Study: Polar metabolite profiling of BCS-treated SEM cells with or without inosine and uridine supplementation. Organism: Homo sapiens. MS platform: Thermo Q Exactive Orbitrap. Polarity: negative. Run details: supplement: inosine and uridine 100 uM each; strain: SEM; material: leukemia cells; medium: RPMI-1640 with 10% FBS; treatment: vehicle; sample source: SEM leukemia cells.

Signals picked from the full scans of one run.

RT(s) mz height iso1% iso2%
663 318.992 1.0e5 - -
663 505.083 9.8e4 - -
663 202.942 9.4e4 - -
663 189.022 8.7e4 - -
663 114.986 8.5e4 - -
663 308.072 7.1e4 - -
663 314.946 6.3e4 - -
663 399.987 5.4e4 - -
663 290.020 5.3e4 - -
663 309.992 5.0e4 - -
663 320.991 4.7e4 - -
663 150.021 4.4e4 - -
665 148.956 1.5e6 - -
665 96.960 1.2e6 - -
665 273.006 1.0e6 - -
665 265.020 6.0e5 - -
665 201.041 3.3e5 - -
665 272.009 2.8e5 - -
665 221.939 2.6e5 - -
665 376.894 2.6e5 - -
665 290.947 2.2e5 - -
665 215.057 2.2e5 - -
665 588.075 1.8e5 - -
665 291.017 1.7e5 - -
665 510.956 1.5e5 - -
665 226.933 1.3e5 - -
665 149.956 9.6e4 - -
665 200.954 9.2e4 - -
665 312.943 8.4e4 - -
665 166.976 7.9e4 - -
665 186.966 7.6e4 - -
665 203.984 7.5e4 - -
665 410.987 6.9e4 - -
665 365.931 4.8e4 - -
665 164.036 4.7e4 - -
666 289.001 6.7e5 - -
666 301.020 6.1e5 11 -
666 270.939 5.1e5 - -
666 200.966 3.9e5 - -
666 299.916 2.4e5 22 -
666 245.031 2.3e5 - -
666 391.051 2.3e5 - -
666 288.005 1.8e5 - -
666 89.010 1.5e5 - -
666 154.948 1.1e5 - -
666 115.078 8.5e4 - -
666 325.022 7.5e4 - -
666 192.963 7.1e4 - -
666 400.949 6.6e4 - -
666 307.030 5.8e4 - -
666 424.920 3.9e4 - -
667 281.015 2.7e5 - -
667 88.985 2.7e5 - -
667 289.949 1.5e5 - -
667 278.999 1.2e5 - -
667 201.022 1.0e5 - -
667 175.017 9.8e4 - -
667 368.994 8.6e4 - -
667 211.973 7.9e4 - -
667 88.994 6.8e4 - -
667 465.982 5.8e4 - -
667 271.939 4.9e4 - -
667 296.026 4.0e4 - -
668 288.950 1.4e6 - -
668 210.973 1.3e6 - -
668 203.021 3.3e5 - -
668 287.953 3.2e5 - -
668 366.927 2.2e5 - -
668 88.966 1.6e5 - -
668 335.062 1.4e5 - -
668 269.943 1.3e5 - -
668 384.989 1.3e5 - -
668 155.036 1.2e5 - -
668 425.094 9.7e4 - -
668 348.917 9.7e4 - -
668 274.009 8.4e4 - -
668 89.011 7.4e4 - -
668 212.970 6.3e4 - -
668 171.989 6.1e4 - -
669 136.005 6.5e4 - -
669 113.037 4.4e4 - -
669 421.042 4.3e4 - -
671 390.982 2.6e5 18 -
671 208.938 1.4e5 - -
671 320.915 7.7e4 - -
671 266.023 5.7e4 - -
671 124.042 3.8e4 - -
672 235.010 1.1e5 - -
672 231.052 8.9e4 - -
672 194.942 5.6e4 - -
672 237.125 5.5e4 - -
672 129.094 5.3e4 - -
672 150.964 5.3e4 - -
672 112.042 4.0e4 - -
673 439.054 2.7e5 - -
673 438.057 9.1e4 - -
673 261.073 8.0e4 - -
673 247.057 4.3e4 - -
674 303.036 2.6e5 - -
674 185.010 1.2e5 - -
674 422.039 9.5e4 - -
674 336.859 8.3e4 - -
674 197.997 8.0e4 - -
674 146.019 6.2e4 - -
674 156.031 5.4e4 - -
674 272.919 5.2e4 - -
674 121.042 4.6e4 - -
674 322.078 3.9e4 - -
675 408.047 6.9e5 - -
675 216.910 4.3e5 - -
675 118.943 3.3e5 - -
675 511.075 1.2e5 - -
675 187.026 7.5e4 - -
675 380.064 6.6e4 - -
675 407.063 6.1e4 - -
675 328.887 5.3e4 - -
675 130.016 5.1e4 - -
675 213.079 4.7e4 - -
675 201.982 4.6e4 - -
675 175.088 3.9e4 - -
677 304.982 1.1e6 9 4
677 272.041 2.6e5 - -
677 98.956 2.0e5 - -
677 302.966 1.7e5 - -
677 252.915 9.1e4 - -
677 181.015 5.3e4 - -
677 380.036 4.4e4 - -
677 187.099 3.7e4 - -
678 194.928 9.7e5 - -
678 217.036 5.0e5 10 -
678 391.020 1.4e5 - -
678 174.939 1.3e5 - -
678 509.059 9.5e4 - -
678 602.912 9.2e4 - -
679 138.972 3.5e5 - -
679 272.992 2.2e5 - -
679 78.959 1.1e5 - -
679 306.997 9.7e4 - -
679 594.927 8.1e4 - -
679 422.997 5.9e4 - -
679 321.001 5.3e4 - -
679 362.084 5.1e4 - -
679 522.078 4.4e4 - -
680 492.932 8.8e5 15 14
680 231.015 1.3e5 - -
680 196.924 9.2e4 - -
680 197.980 8.9e4 - -
680 350.042 4.2e4 - -
680 126.988 3.8e4 - -
680 147.034 3.3e4 - -
681 186.005 6.3e5 9 -
681 293.051 4.4e5 14 -
681 392.036 3.0e5 - -
681 288.987 2.1e5 - -
681 513.090 1.9e5 30 -
681 215.020 4.8e4 - -
681 178.016 4.7e4 - -
681 171.068 4.5e4 - -
681 147.028 3.3e4 - -
683 142.016 3.1e5 - -
683 433.062 8.5e4 - -
683 529.956 5.7e4 - -
683 377.073 3.5e4 - -
683 435.008 3.3e4 - -
684 87.009 6.2e5 - -
684 463.004 5.1e5 22 -
684 375.038 2.8e5 - -
684 442.017 1.6e5 - -
684 305.063 1.5e5 - -
684 217.017 1.4e5 - -
684 364.029 1.3e5 - -
684 158.926 5.9e4 - -
684 94.030 4.6e4 - -
684 471.099 4.3e4 - -
685 365.036 1.0e6 18 -
685 294.994 7.0e5 - -
685 155.019 2.2e5 - -
685 293.997 1.8e5 - -
685 374.042 7.6e4 - -
685 495.080 6.6e4 - -
685 74.994 4.8e4 - -
685 423.058 4.7e4 - -
686 251.962 1.4e6 21 -
686 333.047 6.3e5 - -
686 372.971 4.8e5 12 -
686 392.904 2.2e5 16 -
686 212.990 1.8e5 - -
686 526.911 1.5e5 31 -
686 112.014 1.1e5 - -
686 319.989 4.8e4 - -
687 124.018 6.1e5 8 -
687 252.960 2.1e5 - -
687 191.011 1.1e5 - -
687 602.898 1.1e5 - -
687 493.946 9.9e4 40 -
687 87.020 5.9e4 - -
687 310.969 5.2e4 - -
687 461.074 5.0e4 - -
687 323.029 4.9e4 - -
687 146.026 4.4e4 - -
687 565.050 4.4e4 - -
689 216.016 9.2e5 - -
689 390.037 5.5e5 - -
689 402.995 5.0e5 13 -
689 125.026 3.6e5 - -
689 123.010 3.5e5 - -
689 244.047 2.1e5 - -
689 111.021 1.8e5 - -
689 98.967 1.2e5 - -
689 371.975 1.2e5 - -
689 365.054 7.4e4 - -
689 564.953 7.0e4 - -
689 449.074 5.8e4 - -
689 624.883 5.6e4 - -
689 161.037 4.6e4 - -
689 367.041 3.6e4 - -
690 310.988 2.3e5 - -
691 233.031 1.3e5 - -
691 396.970 1.3e5 - -
691 393.037 8.0e4 - -
691 277.020 7.9e4 - -
691 119.036 6.9e4 - -
691 232.925 6.8e4 - -
691 537.054 6.4e4 - -
691 431.014 5.8e4 - -
691 422.997 5.7e4 - -
691 164.029 5.5e4 - -
691 269.950 3.9e4 - -
691 188.021 3.7e4 - -
692 98.967 1.1e5 - -
692 157.015 9.8e4 - -
692 415.956 7.1e4 - -
692 454.092 6.7e4 - -
692 586.992 5.3e4 - -
692 249.062 4.6e4 - -
692 335.026 4.5e4 - -
692 428.058 4.5e4 - -
692 374.988 4.0e4 - -
693 388.966 9.6e4 - -
693 309.992 6.2e4 - -
693 129.094 5.0e4 - -
693 389.017 5.0e4 - -
693 169.989 4.6e4 - -
693 130.016 3.8e4 - -
693 461.093 2.8e4 - -
694 189.005 8.2e4 - -
694 150.021 4.4e4 - -
696 604.070 1.2e5 - -
696 378.049 5.2e4 - -
696 174.964 4.0e4 - -
696 185.083 3.4e4 - -
697 277.056 3.1e5 14 -
697 453.089 2.6e5 - -
697 321.046 2.3e5 - -
697 205.036 9.4e4 - -
697 261.061 6.6e4 - -
697 239.020 4.9e4 - -
697 99.020 3.2e4 - -
698 347.043 6.7e4 - -
698 435.078 5.6e4 - -
698 122.969 5.5e4 - -
698 237.062 4.3e4 - -
698 143.036 4.0e4 - -
699 201.041 3.3e5 14 -
699 337.058 1.1e5 - -
699 307.031 1.1e5 - -
699 331.031 8.8e4 - -
699 226.997 4.4e4 - -
699 206.031 3.9e4 - -
699 439.074 3.9e4 - -
700 112.990 3.7e5 - -
700 340.204 5.3e4 - -
700 241.036 3.9e4 - -
700 411.060 3.7e4 - -
702 421.062 6.0e5 - -
702 297.083 1.1e5 - -
702 456.993 8.6e4 - -
702 158.936 7.6e4 - -
702 515.089 5.3e4 - -
702 193.036 4.7e4 - -
703 344.977 1.2e6 11 -
703 106.997 7.2e5 - -
703 364.041 6.3e5 - -
703 99.009 6.3e5 - -
703 87.009 6.0e5 - -
703 291.036 1.9e5 - -
703 263.041 1.9e5 - -
703 246.002 1.2e5 - -
703 175.034 9.8e4 - -
703 642.984 6.1e4 - -
703 187.099 4.8e4 - -
703 497.078 4.6e4 - -
703 154.063 4.5e4 - -
703 197.969 4.4e4 - -
703 221.083 3.7e4 - -
704 359.026 3.2e5 - -
704 305.051 1.7e5 - -
704 153.021 7.8e4 - -
704 258.921 7.0e4 - -
704 182.994 6.7e4 - -
704 171.031 4.9e4 - -
704 213.079 4.7e4 - -
704 566.081 4.7e4 - -
705 247.010 1.3e6 - -
705 362.042 1.3e6 - -
705 485.022 1.5e5 - -
705 385.063 1.2e5 - -
705 78.959 1.0e5 - -
705 189.022 1.0e5 - -
705 447.023 9.8e4 - -
705 273.025 8.9e4 - -
705 125.037 3.4e4 - -
706 337.041 1.4e6 12 -
706 297.883 1.5e5 - -
706 422.066 1.2e5 - -
706 484.025 1.1e5 - -
706 559.097 1.0e5 - -
706 365.043 1.0e5 - -
706 284.268 8.7e4 - -
706 274.057 8.7e4 - -
706 138.003 5.1e4 - -
706 181.993 5.0e4 - -
708 481.977 1.3e6 - -
708 319.048 1.3e5 - -
708 294.179 7.9e4 - -
709 151.995 1.4e6 9 -
709 338.989 1.7e5 - -
709 469.084 1.3e5 - -
709 237.026 8.6e4 - -
709 157.088 7.4e4 - -
710 236.998 9.0e4 - -
710 131.000 8.5e4 - -
711 251.470 6.0e5 30 -
711 373.022 1.5e5 - -
711 345.027 1.1e5 - -
711 351.057 8.0e4 - -
712 108.005 1.5e6 10 -
712 85.029 9.4e5 - -
712 503.945 4.0e5 29 -
712 482.979 1.8e5 - -
712 96.004 1.7e5 - -
712 288.036 1.4e5 - -
712 205.160 1.4e5 - -
712 235.943 1.2e5 - -
712 87.007 1.1e5 - -
712 568.982 1.1e5 - -
714 168.985 9.5e5 - -
714 167.990 4.8e5 - -
714 276.983 1.8e5 - -
714 286.919 1.2e5 - -
714 201.982 1.1e5 - -
714 139.024 9.9e4 - -
714 75.024 8.5e4 - -
715 136.995 9.2e5 - -
715 73.029 1.7e5 - -
715 354.961 1.5e5 - -
715 123.988 1.3e5 - -
715 126.987 1.2e5 - -
715 227.022 8.7e4 - -
716 339.057 7.9e5 11 -
716 135.988 7.3e5 - -
716 125.996 4.5e5 - -
716 107.992 4.4e5 - -
716 98.490 3.6e5 - -
716 125.008 2.5e5 - -
716 257.030 2.2e5 - -
716 297.912 1.2e5 - -
716 198.283 1.2e5 - -
716 202.036 1.1e5 - -
716 170.981 8.6e4 - -
717 138.987 6.6e5 - -
717 139.995 4.1e5 - -
717 357.027 1.5e5 - -
717 153.946 1.4e5 - -
717 322.980 1.3e5 - -
717 82.996 9.1e4 - -
718 154.986 3.8e5 - -
718 418.962 3.3e5 - -
718 219.052 1.1e5 - -
719 197.912 1.2e6 - -
719 458.902 1.1e6 18 50
719 319.031 9.8e5 17 -
719 219.969 6.7e5 - -
719 154.998 5.1e5 - -
719 421.043 3.5e5 - -
719 317.936 2.9e5 - -
719 504.877 2.1e5 - -
719 98.967 1.6e5 - -
719 154.967 1.4e5 - -
719 181.993 9.3e4 - -
719 128.000 6.6e4 - -
721 197.910 5.5e5 - -
721 198.005 4.2e5 - -
721 502.877 3.3e5 - -
721 197.967 3.3e5 - -
721 215.978 2.6e5 - -
721 267.072 2.2e5 - -
721 287.041 1.2e5 - -
721 131.036 1.1e5 - -
721 252.469 1.1e5 - -
